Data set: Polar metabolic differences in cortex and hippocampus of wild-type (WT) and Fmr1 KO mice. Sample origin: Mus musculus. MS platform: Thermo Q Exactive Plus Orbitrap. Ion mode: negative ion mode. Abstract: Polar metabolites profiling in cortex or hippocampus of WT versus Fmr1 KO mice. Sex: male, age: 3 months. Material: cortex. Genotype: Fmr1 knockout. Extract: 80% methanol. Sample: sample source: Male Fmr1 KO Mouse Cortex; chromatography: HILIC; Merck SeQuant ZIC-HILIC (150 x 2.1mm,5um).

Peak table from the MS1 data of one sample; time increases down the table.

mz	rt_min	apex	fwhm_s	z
278.054	8.01	3.6e4	13	-
586.141	8.01	1.4e5	11	-
538.084	8.01	1.2e5	13	1
577.035	8.01	5.1e4	11	-
346.109	8.01	4.9e4	4	-
375.153	8.01	3.2e4	11	-
549.176	8.01	3.0e4	18	-
404.015	8.03	1.7e5	16	-
232.083	8.03	1.3e5	23	-
213.016	8.03	6.4e4	23	-
753.087	8.03	4.6e4	6	-
147.040	8.03	4.0e4	7	-
347.103	8.03	3.3e4	26	-
542.115	8.03	3.0e4	9	-
226.048	8.03	3.1e5	23	-
698.080	8.03	1.4e5	11	1
345.990	8.03	1.0e5	21	-
425.036	8.03	1.0e5	25	-
443.121	8.03	4.4e4	10	-
502.011	8.03	3.8e4	21	-
576.031	8.05	2.0e5	10	-
83.024	8.05	1.2e5	7	-
77.015	8.05	1.1e5	10	-
125.000	8.05	9.0e4	24	-
428.110	8.05	8.9e4	14	-
346.270	8.05	7.6e4	5	-
185.154	8.05	5.4e4	13	-
140.071	8.05	5.0e4	11	-
239.067	8.05	4.8e4	17	-
73.568	8.05	4.6e4	11	-
157.051	8.05	4.0e4	6	-
386.035	8.05	3.7e4	7	-
511.102	8.05	3.5e4	14	-
277.058	8.05	3.4e4	6	-
368.037	8.06	1.4e5	24	-
578.029	8.06	8.1e4	9	-
587.144	8.06	4.7e4	9	-
347.081	8.06	4.6e4	27	-
680.245	8.06	3.4e4	7	-
96.968	8.08	3.3e5	11	-
